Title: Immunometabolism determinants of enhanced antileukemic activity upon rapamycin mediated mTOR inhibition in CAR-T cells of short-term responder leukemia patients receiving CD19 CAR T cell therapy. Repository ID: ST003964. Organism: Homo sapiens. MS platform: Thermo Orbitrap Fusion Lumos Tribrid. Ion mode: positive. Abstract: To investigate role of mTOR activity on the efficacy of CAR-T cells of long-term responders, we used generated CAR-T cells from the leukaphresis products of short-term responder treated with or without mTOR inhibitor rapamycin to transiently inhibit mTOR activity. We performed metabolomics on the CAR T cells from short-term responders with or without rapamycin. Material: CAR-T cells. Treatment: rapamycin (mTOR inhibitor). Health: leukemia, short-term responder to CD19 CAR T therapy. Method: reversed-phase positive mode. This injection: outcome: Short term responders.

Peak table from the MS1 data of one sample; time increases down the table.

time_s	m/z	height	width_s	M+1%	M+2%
556	113.9638	1.8e6	4	-	-
556	217.1047	1.4e6	17	8	-
556	240.1807	7.2e5	10	-	-
557	100.0757	2.8e5	13	-	-
558	128.9507	9.0e5	11	-	-
558	130.0079	3.8e5	26	-	-
558	140.9820	2.9e5	7	-	-
559	190.9931	1.6e6	98	-	-
559	145.0353	1.0e6	80	-	-
559	138.0913	6.4e5	6	-	-
559	243.1830	5.0e5	4	31	-
559	123.0403	3.5e5	9	-	-
560	171.9930	4.2e5	152	-	-
562	130.9664	5.0e5	17	-	-
562	143.0396	4.3e5	20	-	-
562	125.9862	7.3e5	7	-	-
562	136.0618	3.6e5	5	-	-
562	222.1490	3.3e5	9	15	-
563	162.9981	1.0e6	95	-	-
563	140.9820	3.0e5	9	-	-
565	196.1332	1.2e6	4	10	-
565	123.0804	4.0e5	9	-	-
565	151.0353	3.2e5	147	-	-
565	236.9388	5.6e5	110	-	-
565	111.0202	2.9e5	16	-	-
569	128.9507	7.8e5	5	-	-
569	132.0036	3.7e5	3	-	-
570	123.0804	4.1e5	3	-	-
571	141.0910	5.7e5	26	9	-
571	123.0997	3.7e5	15	-	-
572	181.0837	9.0e5	4	8	-
572	130.9664	4.6e5	7	-	-
573	236.1647	9.4e5	4	17	-
573	284.2068	5.8e5	6	18	-
574	261.1309	5.8e5	7	10	-
574	256.1755	5.5e5	6	9	-
576	136.1031	3.9e5	4	-	-
576	132.0036	3.8e5	8	-	-
576	261.1445	2.9e5	4	-	-
577	182.1087	1.1e6	4	8	-
578	130.9664	4.3e5	2	-	-
578	113.9637	1.8e6	4	-	-
578	181.1054	7.1e5	5	-	-
578	123.0403	3.7e5	16	-	-
578	121.0841	3.3e5	5	-	-
578	111.0202	2.9e5	13	-	-
579	343.0341	6.7e5	5	14	-
579	360.0608	5.8e5	4	14	-
579	388.0920	4.3e5	5	-	-
579	130.1590	4.2e5	4	-	-
579	365.0160	3.9e5	4	-	-
579	132.0035	3.4e5	4	-	-
580	125.9862	7.7e5	13	-	-
582	230.1778	5.2e5	4	13	-
582	143.0396	4.1e5	17	-	-
582	123.0403	3.6e5	6	-	-
582	132.0036	3.7e5	64	-	-
583	130.9664	4.1e5	6	-	-
584	128.9507	7.8e5	6	-	-
585	113.9637	1.8e6	17	3	-
586	246.1701	1.3e6	5	14	-
586	123.0804	5.0e5	9	-	-
587	111.0202	3.6e5	7	-	-
587	143.0396	4.4e5	63	-	-
588	283.1751	1.7e6	5	12	-
588	300.2017	1.6e6	6	14	-
588	130.9664	4.3e5	5	-	-
588	328.2329	3.7e5	4	17	-
589	305.1572	4.8e5	5	-	-
589	316.2119	7.1e5	4	16	-
590	360.2227	2.9e5	6	17	-
591	217.0972	6.3e5	5	13	-
591	314.1812	3.5e5	5	-	-
591	144.0808	3.2e5	5	-	-
592	123.0804	5.5e5	8	-	-
593	130.9664	4.0e5	5	-	-
594	253.1264	4.5e5	4	15	-
595	250.1802	8.0e5	5	21	-
596	130.0079	3.2e5	50	-	-
598	125.9862	7.1e5	11	-	-
598	130.9664	4.2e5	102	-	-
599	327.2013	1.2e6	5	13	-
599	111.0202	4.6e5	7	-	-
599	457.2656	3.4e5	5	24	-
599	349.1831	3.3e5	5	-	-
599	404.2490	2.9e5	6	-	-
601	123.0403	3.5e5	3	-	-
602	138.0913	1.8e6	29	-	-
602	113.9637	1.8e6	12	-	-
602	125.0597	6.8e5	5	8	-
602	358.2070	5.6e5	5	12	-
602	115.0753	4.2e5	2	-	-
602	113.0961	3.6e5	4	-	-
602	232.1545	3.4e5	16	-	-
602	209.0785	2.9e5	17	-	-
603	340.1041	4.9e5	4	-	-
604	253.1265	4.9e5	4	13	-
605	115.0753	9.8e5	7	6	-
605	125.9862	6.9e5	6	-	-
605	248.2221	4.0e5	5	19	-
